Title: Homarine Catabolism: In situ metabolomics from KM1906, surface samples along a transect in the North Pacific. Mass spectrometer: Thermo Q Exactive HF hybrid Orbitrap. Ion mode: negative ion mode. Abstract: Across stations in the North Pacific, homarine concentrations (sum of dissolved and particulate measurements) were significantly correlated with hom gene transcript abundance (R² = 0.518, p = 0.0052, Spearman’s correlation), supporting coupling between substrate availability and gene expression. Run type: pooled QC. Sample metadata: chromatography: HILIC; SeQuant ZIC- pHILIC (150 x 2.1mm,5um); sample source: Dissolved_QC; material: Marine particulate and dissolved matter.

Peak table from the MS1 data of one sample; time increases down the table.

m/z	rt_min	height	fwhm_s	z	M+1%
99.044	12.15	5.9e4	29	-	-
135.035	12.15	4.9e4	18	-	-
61.036	12.17	5.9e4	42	-	-
110.939	12.17	5.7e4	9	-	-
406.869	12.17	5.4e4	22	-	-
498.833	12.18	3.9e4	5	-	-
458.840	12.20	7.9e4	35	-	-
273.884	12.20	7.3e4	8	-	-
157.086	12.20	4.8e4	10	-	-
103.998	12.21	7.0e4	17	-	-
350.860	12.21	5.8e4	9	-	-
414.876	12.21	4.9e4	6	-	-
99.008	12.21	4.9e4	10	-	-
257.925	12.21	4.4e4	18	-	-
123.901	12.23	2.7e5	134	-	-
148.032	12.23	1.2e5	28	-	-
186.933	12.23	7.1e4	13	-	-
157.011	12.25	7.6e4	25	-	-
99.925	12.25	5.5e4	40	-	-
314.931	12.25	5.1e4	22	-	-
80.974	12.25	4.4e4	29	-	-
420.856	12.29	6.5e4	7	-	-
128.034	12.29	4.7e4	10	-	-
107.024	12.31	9.5e4	20	-	-
205.072	12.31	4.5e4	7	-	-
129.018	12.32	1.7e5	44	-	-
148.112	12.32	7.7e4	28	-	-
143.026	12.32	4.8e4	12	-	-
187.061	12.34	9.7e4	9	-	-
65.997	12.34	8.9e4	8	-	-
118.040	12.34	8.3e4	9	-	-
138.066	12.34	6.8e4	8	-	-
286.912	12.34	6.3e4	18	-	-
112.985	12.34	4.6e4	14	-	-
177.040	12.36	2.1e5	66	-	-
120.037	12.36	1.3e5	13	-	-
102.027	12.36	1.2e5	13	-	-
173.011	12.36	9.2e4	13	-	-
227.286	12.36	6.6e4	12	-	-
298.963	12.36	6.2e4	12	-	-
